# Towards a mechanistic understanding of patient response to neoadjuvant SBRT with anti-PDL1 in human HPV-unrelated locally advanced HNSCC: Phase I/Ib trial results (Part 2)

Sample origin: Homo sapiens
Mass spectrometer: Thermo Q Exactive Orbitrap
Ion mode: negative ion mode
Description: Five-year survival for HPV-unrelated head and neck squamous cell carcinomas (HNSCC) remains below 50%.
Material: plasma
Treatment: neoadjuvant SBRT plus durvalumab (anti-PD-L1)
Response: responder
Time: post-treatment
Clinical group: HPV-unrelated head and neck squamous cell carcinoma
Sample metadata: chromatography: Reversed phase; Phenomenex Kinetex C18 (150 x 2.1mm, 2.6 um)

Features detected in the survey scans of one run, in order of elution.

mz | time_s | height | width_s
118.926 | 107 | 4.0e4 | 7
192.926 | 107 | 3.8e4 | 7
142.050 | 107 | 3.3e4 | 6
345.155 | 107 | 3.2e4 | 1
112.039 | 107 | 3.1e4 | 6
136.039 | 107 | 2.6e4 | 6
543.209 | 107 | 1.1e5 | 2
315.076 | 107 | 8.9e4 | 4
160.934 | 107 | 8.9e4 | 5
389.113 | 107 | 7.9e4 | 4
429.069 | 107 | 7.1e4 | 1
453.216 | 107 | 5.5e4 | 1
303.181 | 107 | 5.5e4 | 1
351.053 | 107 | 5.3e4 | 2
109.028 | 107 | 4.8e4 | 2
157.068 | 107 | 4.3e4 | 3
111.019 | 107 | 4.3e4 | 7
76.968 | 107 | 3.2e4 | 3
122.023 | 107 | 3.1e4 | 12
275.149 | 107 | 3.0e4 | 2
201.025 | 107 | 1.4e5 | 3
242.943 | 107 | 7.7e4 | 2
332.945 | 107 | 5.3e4 | 2
369.035 | 107 | 4.5e4 | 2
270.975 | 107 | 4.1e4 | 2
192.964 | 107 | 3.8e4 | 2
346.961 | 107 | 3.2e4 | 2
118.965 | 107 | 2.9e4 | 3
158.126 | 107 | 1.6e4 | 7
172.993 | 108 | 2.0e5 | 3
180.102 | 108 | 2.0e5 | 1
158.977 | 108 | 1.9e5 | 2
141.091 | 108 | 1.2e5 | 2
493.244 | 108 | 1.0e5 | 1
318.929 | 108 | 7.7e4 | 1
304.914 | 108 | 7.4e4 | 1
166.923 | 108 | 7.4e4 | 2
363.061 | 108 | 7.2e4 | 4
256.959 | 108 | 7.0e4 | 2
287.087 | 108 | 6.5e4 | 5
301.041 | 108 | 5.8e4 | 4
102.955 | 108 | 5.4e4 | 8
209.085 | 108 | 4.4e4 | 2
144.922 | 108 | 4.4e4 | 6
371.189 | 108 | 4.1e4 | 1
453.249 | 108 | 3.6e4 | 1
177.967 | 108 | 3.5e4 | 6
307.052 | 108 | 3.4e4 | 4
130.982 | 108 | 3.3e4 | 3
276.058 | 108 | 3.1e4 | 5
160.938 | 108 | 2.9e4 | 4
193.086 | 108 | 2.6e4 | 5
218.982 | 108 | 2.5e4 | 1
93.000 | 108 | 2.3e4 | 4
355.028 | 108 | 2.2e4 | 2
345.228 | 108 | 2.2e4 | 2
193.926 | 108 | 1.7e4 | 3
329.109 | 108 | 1.6e4 | 5
365.092 | 108 | 1.4e5 | 2
119.085 | 108 | 1.2e5 | 2
300.044 | 108 | 8.5e4 | 3
119.049 | 108 | 8.1e4 | 2
234.975 | 108 | 6.4e4 | 4
223.096 | 108 | 5.9e4 | 1
279.077 | 108 | 5.9e4 | 2
269.628 | 108 | 5.6e4 | 1
377.021 | 108 | 5.1e4 | 4
335.099 | 108 | 4.8e4 | 2
107.049 | 108 | 4.6e4 | 1
341.047 | 108 | 3.7e4 | 1
221.957 | 108 | 3.1e4 | 4
144.998 | 108 | 2.3e4 | 2
129.029 | 108 | 2.1e4 | 6
156.065 | 108 | 2.0e4 | 5
443.244 | 108 | 1.6e5 | 1
267.124 | 108 | 1.4e5 | 2
383.226 | 108 | 1.1e5 | 1
297.134 | 108 | 6.6e4 | 2
317.106 | 108 | 5.9e4 | 1
235.973 | 108 | 5.3e4 | 5
303.121 | 108 | 5.2e4 | 1
744.482 | 108 | 4.4e4 | 1
315.144 | 108 | 3.2e4 | 3
281.088 | 108 | 2.2e4 | 4
183.138 | 109 | 1.9e5 | 2
343.212 | 109 | 1.9e5 | 4
397.205 | 109 | 1.8e5 | 1
345.050 | 109 | 9.2e4 | 8
343.140 | 109 | 7.3e4 | 1
276.054 | 109 | 6.6e4 | 4
457.138 | 109 | 5.8e4 | 1
301.103 | 109 | 4.1e4 | 5
181.086 | 109 | 3.7e4 | 3
317.197 | 109 | 3.5e4 | 1
302.073 | 109 | 3.2e4 | 5
81.033 | 109 | 3.2e4 | 2
449.141 | 109 | 3.0e4 | 3
599.255 | 109 | 3.0e4 | 2
236.978 | 109 | 2.6e4 | 1
159.938 | 109 | 2.1e4 | 5
152.967 | 109 | 1.8e4 | 3
198.839 | 109 | 1.5e4 | 1
498.289 | 109 | 1.1e5 | 2
395.148 | 109 | 8.5e4 | 1
136.890 | 109 | 7.3e4 | 4
191.107 | 109 | 6.7e4 | 2
317.160 | 109 | 6.1e4 | 2
321.155 | 109 | 6.0e4 | 1
115.002 | 109 | 5.8e4 | 5
422.167 | 109 | 5.7e4 | 1
581.245 | 109 | 4.7e4 | 1
433.094 | 109 | 3.7e4 | 1
81.031 | 109 | 3.2e4 | 1
339.002 | 109 | 3.2e4 | 3
258.171 | 109 | 2.6e4 | 3
397.127 | 109 | 2.4e4 | 1
119.033 | 109 | 1.8e4 | 5
166.061 | 109 | 1.7e4 | 4
165.091 | 109 | 6.4e4 | 2
222.938 | 109 | 5.8e4 | 1
119.041 | 109 | 5.0e4 | 1
882.535 | 109 | 4.9e4 | 1
237.113 | 109 | 4.1e4 | 3
125.096 | 109 | 2.8e4 | 2
265.093 | 109 | 2.6e4 | 5
205.086 | 109 | 2.3e4 | 4
163.075 | 109 | 1.8e4 | 1
419.151 | 109 | 1.8e4 | 10
604.362 | 109 | 1.7e4 | 6
99.924 | 109 | 1.7e4 | 3
244.908 | 110 | 1.4e5 | 1
246.905 | 110 | 1.3e5 | 1
199.133 | 110 | 1.1e5 | 4
301.095 | 110 | 1.1e5 | 6
261.074 | 110 | 5.3e4 | 1
248.902 | 110 | 4.9e4 | 1
115.919 | 110 | 4.0e4 | 7
167.107 | 110 | 3.9e4 | 3
307.080 | 110 | 3.7e4 | 1
249.153 | 110 | 3.5e4 | 2
155.107 | 110 | 3.2e4 | 2
162.019 | 110 | 2.9e4 | 4
295.155 | 110 | 2.6e4 | 3
303.145 | 110 | 2.6e4 | 3
297.171 | 110 | 2.3e4 | 7
508.339 | 110 | 2.0e4 | 6
128.958 | 110 | 1.7e4 | 5
135.970 | 110 | 1.7e4 | 9
287.080 | 110 | 1.9e5 | 6
300.099 | 110 | 1.5e5 | 6
112.986 | 110 | 1.0e5 | 8
564.330 | 110 | 8.3e4 | 6
223.118 | 110 | 6.0e4 | 9
267.072 | 110 | 6.0e4 | 6
443.141 | 110 | 5.0e4 | 5
225.113 | 110 | 3.6e4 | 6
140.985 | 110 | 3.6e4 | 7
208.104 | 110 | 2.7e4 | 8
315.181 | 110 | 2.6e4 | 4
131.070 | 110 | 2.2e4 | 4
136.015 | 110 | 1.8e4 | 2
110.043 | 110 | 1.8e4 | 9
559.336 | 110 | 1.8e4 | 6
84.021 | 110 | 1.4e4 | 4
222.124 | 111 | 1.6e5 | 8
227.128 | 111 | 1.5e5 | 2
425.158 | 111 | 1.2e5 | 2
457.169 | 111 | 7.4e4 | 2
629.266 | 111 | 7.3e4 | 2
151.039 | 111 | 5.3e4 | 4
578.346 | 111 | 5.0e4 | 6
590.346 | 111 | 2.7e4 | 6
248.973 | 111 | 2.3e4 | 5
158.911 | 111 | 2.2e4 | 6
335.021 | 111 | 1.3e4 | 5
92.926 | 111 | 1.3e4 | 7
290.197 | 111 | 1.6e5 | 1
304.213 | 111 | 1.3e5 | 1
237.098 | 111 | 1.1e5 | 9
283.104 | 111 | 8.1e4 | 9
249.113 | 111 | 7.9e4 | 2
161.099 | 111 | 6.9e4 | 7
319.176 | 111 | 6.8e4 | 2
157.101 | 111 | 6.2e4 | 2
286.202 | 111 | 6.1e4 | 1
135.044 | 111 | 6.0e4 | 5
213.149 | 111 | 5.0e4 | 3
272.187 | 111 | 4.7e4 | 2
135.944 | 111 | 4.4e4 | 10
281.139 | 111 | 4.2e4 | 2
297.119 | 111 | 4.0e4 | 9
530.301 | 111 | 3.3e4 | 4
251.128 | 111 | 3.2e4 | 5
297.065 | 111 | 3.1e4 | 5
636.349 | 111 | 2.6e4 | 4
137.939 | 111 | 2.2e4 | 6
378.241 | 111 | 2.2e4 | 11
168.102 | 111 | 2.2e4 | 2
299.186 | 111 | 2.1e4 | 6
608.318 | 111 | 2.1e4 | 3
301.202 | 111 | 1.9e4 | 6
347.244 | 111 | 1.9e4 | 2
123.901 | 111 | 1.7e4 | 5
132.867 | 111 | 1.7e4 | 3
104.952 | 111 | 1.3e4 | 4
209.118 | 111 | 3.0e4 | 4
361.205 | 111 | 3.0e4 | 2
259.155 | 112 | 1.8e5 | 2
373.186 | 112 | 7.5e4 | 3
225.062 | 112 | 7.0e4 | 2
583.256 | 112 | 3.2e4 | 2
209.081 | 112 | 1.6e4 | 2
197.118 | 113 | 1.6e5 | 2
558.333 | 113 | 5.8e4 | 7
747.566 | 113 | 5.4e4 | 14
169.122 | 113 | 3.5e4 | 2
560.329 | 113 | 2.3e4 | 6
167.070 | 113 | 1.6e4 | 6
94.924 | 113 | 1.2e4 | 2
360.066 | 113 | 1.0e4 | 2
405.268 | 113 | 7.5e3 | 6
163.075 | 113 | 6.4e4 | 4
310.164 | 113 | 6.2e4 | 2
507.223 | 113 | 5.5e4 | 2
254.176 | 113 | 5.0e4 | 3
278.153 | 113 | 4.1e4 | 2
189.055 | 113 | 3.7e4 | 2
223.028 | 113 | 3.3e4 | 2
227.165 | 113 | 3.3e4 | 2
225.149 | 113 | 2.8e4 | 3
118.931 | 113 | 6.3e3 | 7
138.018 | 114 | 1.2e5 | 3
345.192 | 114 | 4.8e4 | 3
325.165 | 114 | 3.3e4 | 3
265.108 | 114 | 2.4e4 | 2
534.984 | 114 | 1.0e5 | 2
387.202 | 114 | 3.0e4 | 2
240.160 | 115 | 1.6e5 | 4
485.200 | 115 | 1.0e5 | 2
201.149 | 115 | 8.4e4 | 3
566.346 | 115 | 8.1e4 | 3
580.362 | 115 | 7.2e4 | 2
480.208 | 115 | 6.0e4 | 2
761.581 | 115 | 4.7e4 | 10
315.181 | 115 | 3.6e4 | 2
940.576 | 115 | 3.1e4 | 2
343.176 | 115 | 3.1e4 | 2
295.086 | 115 | 2.9e4 | 10
267.160 | 115 | 1.1e4 | 8
132.899 | 115 | 1.1e4 | 5
443.242 | 115 | 1.0e4 | 11
749.573 | 115 | 9.8e3 | 8
871.689 | 115 | 9.7e3 | 7
806.583 | 115 | 9.3e3 | 10
211.133 | 115 | 3.5e4 | 4
135.893 | 115 | 2.6e4 | 6
197.807 | 115 | 2.1e4 | 3
125.096 | 115 | 1.8e4 | 2
195.810 | 115 | 1.7e4 | 4
327.218 | 115 | 1.6e4 | 8
259.191 | 115 | 1.2e4 | 3
745.550 | 115 | 1.1e4 | 10
199.804 | 115 | 1.0e4 | 2
389.274 | 115 | 1.0e4 | 10
311.186 | 115 | 7.8e3 | 3
141.066 | 115 | 7.1e3 | 3
180.077 | 115 | 6.5e3 | 8
272.127 | 116 | 1.3e5 | 2
619.289 | 116 | 9.9e4 | 2
150.001 | 116 | 9.8e4 | 3
219.105 | 116 | 8.8e4 | 2
83.049 | 116 | 3.2e4 | 3
79.955 | 116 | 1.9e4 | 3
241.181 | 116 | 1.8e4 | 4
556.324 | 116 | 1.1e4 | 3
333.207 | 116 | 5.8e4 | 2
239.067 | 116 | 4.1e4 | 2
401.218 | 117 | 1.9e5 | 3
213.113 | 117 | 9.9e4 | 2
255.160 | 117 | 9.8e4 | 4
256.192 | 117 | 5.1e4 | 2
357.122 | 117 | 2.6e4 | 9
221.103 | 117 | 2.0e4 | 9
242.148 | 117 | 1.3e4 | 4
581.238 | 117 | 1.1e4 | 2
789.612 | 117 | 9.2e3 | 4
176.082 | 117 | 8.4e3 | 7
169.061 | 117 | 8.1e3 | 5
351.203 | 117 | 1.9e5 | 8
309.174 | 117 | 1.7e5 | 2
279.164 | 117 | 8.3e4 | 2
802.561 | 117 | 8.1e4 | 16
365.164 | 117 | 7.8e4 | 11
816.576 | 117 | 7.0e4 | 14
249.113 | 117 | 6.2e4 | 2
283.191 | 117 | 5.7e4 | 6
804.575 | 117 | 5.5e4 | 15
453.271 | 117 | 5.2e4 | 17
152.034 | 117 | 5.1e4 | 2
283.264 | 117 | 4.9e4 | 14
290.197 | 117 | 4.5e4 | 2
826.560 | 117 | 4.1e4 | 14
818.591 | 117 | 3.9e4 | 15
223.133 | 117 | 3.5e4 | 3
269.176 | 117 | 3.2e4 | 7
844.607 | 117 | 3.2e4 | 15
840.576 | 117 | 3.0e4 | 12
268.192 | 117 | 2.4e4 | 2
842.590 | 117 | 2.2e4 | 15
831.595 | 117 | 2.2e4 | 14
429.180 | 117 | 2.2e4 | 12
281.248 | 117 | 1.9e4 | 4
323.190 | 117 | 1.8e4 | 3
411.170 | 117 | 1.8e4 | 12
371.138 | 117 | 1.4e4 | 11
468.289 | 117 | 1.4e4 | 13
407.265 | 117 | 1.4e4 | 11
443.195 | 117 | 1.3e4 | 3
775.597 | 117 | 1.2e4 | 11
287.223 | 117 | 1.2e4 | 3
868.607 | 117 | 1.1e4 | 12
217.144 | 117 | 1.1e4 | 5
377.301 | 117 | 9.7e3 | 10
306.200 | 117 | 8.6e3 | 10
733.550 | 117 | 8.4e3 | 8
866.591 | 117 | 7.5e3 | 8
263.165 | 117 | 7.4e3 | 2
313.202 | 117 | 7.1e3 | 4
530.302 | 118 | 1.1e5 | 4
305.215 | 118 | 9.8e4 | 2
608.318 | 118 | 1.8e4 | 2
612.261 | 118 | 1.5e4 | 3
377.290 | 118 | 9.5e3 | 11
622.333 | 118 | 9.5e3 | 2
800.545 | 118 | 9.3e3 | 9
126.994 | 118 | 6.8e3 | 2
215.165 | 118 | 8.7e4 | 2
480.309 | 118 | 7.7e4 | 4
433.236 | 118 | 4.0e4 | 2
557.320 | 118 | 3.3e4 | 4
287.186 | 118 | 3.0e4 | 2
281.125 | 118 | 5.9e3 | 5
199.133 | 119 | 1.2e5 | 6
415.234 | 119 | 3.4e4 | 2
121.101 | 119 | 3.4e4 | 2
397.226 | 119 | 2.5e4 | 2
181.086 | 119 | 1.1e4 | 2
281.176 | 119 | 8.7e3 | 6
286.142 | 119 | 1.4e5 | 2
307.195 | 119 | 4.0e4 | 2
367.215 | 119 | 1.5e4 | 4
192.102 | 120 | 1.4e5 | 2
257.176 | 120 | 8.4e4 | 3
270.207 | 120 | 7.6e4 | 2
213.149 | 120 | 7.2e4 | 5
177.091 | 120 | 2.9e4 | 3
285.207 | 120 | 1.6e4 | 4
311.186 | 120 | 7.8e3 | 3
854.591 | 120 | 1.6e4 | 14
331.191 | 120 | 1.2e4 | 2
391.306 | 120 | 1.1e4 | 11
284.195 | 120 | 1.1e4 | 6
580.362 | 121 | 1.9e5 | 3
830.592 | 121 | 4.4e4 | 16
556.318 | 121 | 2.0e4 | 3
829.579 | 121 | 1.6e4 | 13
519.390 | 121 | 1.5e4 | 12
832.603 | 121 | 1.0e4 | 11
719.535 | 121 | 6.8e3 | 7
855.660 | 121 | 6.1e3 | 4
805.579 | 122 | 2.7e4 | 14
229.180 | 122 | 2.3e4 | 2
852.575 | 122 | 1.1e4 | 10
341.174 | 122 | 1.1e4 | 10
237.149 | 122 | 8.7e3 | 4
391.289 | 122 | 7.3e3 | 6
175.098 | 122 | 6.8e3 | 4
449.294 | 122 | 6.4e3 | 6
366.221 | 122 | 1.8e4 | 12
155.107 | 122 | 1.4e4 | 2
167.107 | 123 | 3.8e4 | 4
828.575 | 123 | 3.5e4 | 14
855.595 | 123 | 9.6e3 | 10
218.104 | 123 | 8.1e3 | 5
214.109 | 123 | 7.9e3 | 6
869.611 | 123 | 5.2e3 | 3
271.191 | 123 | 2.0e4 | 2
112.050 | 123 | 9.5e3 | 9
176.093 | 123 | 7.7e3 | 4
282.207 | 125 | 3.4e4 | 4
227.165 | 126 | 1.1e5 | 2
193.123 | 126 | 8.7e4 | 1
114.008 | 126 | 5.1e4 | 4
215.104 | 126 | 1.1e4 | 6
243.100 | 126 | 1.4e4 | 7
197.082 | 126 | 1.3e4 | 6
193.035 | 126 | 1.2e4 | 4
613.396 | 127 | 3.4e4 | 2
619.327 | 127 | 3.3e4 | 2
169.122 | 128 | 9.7e4 | 2
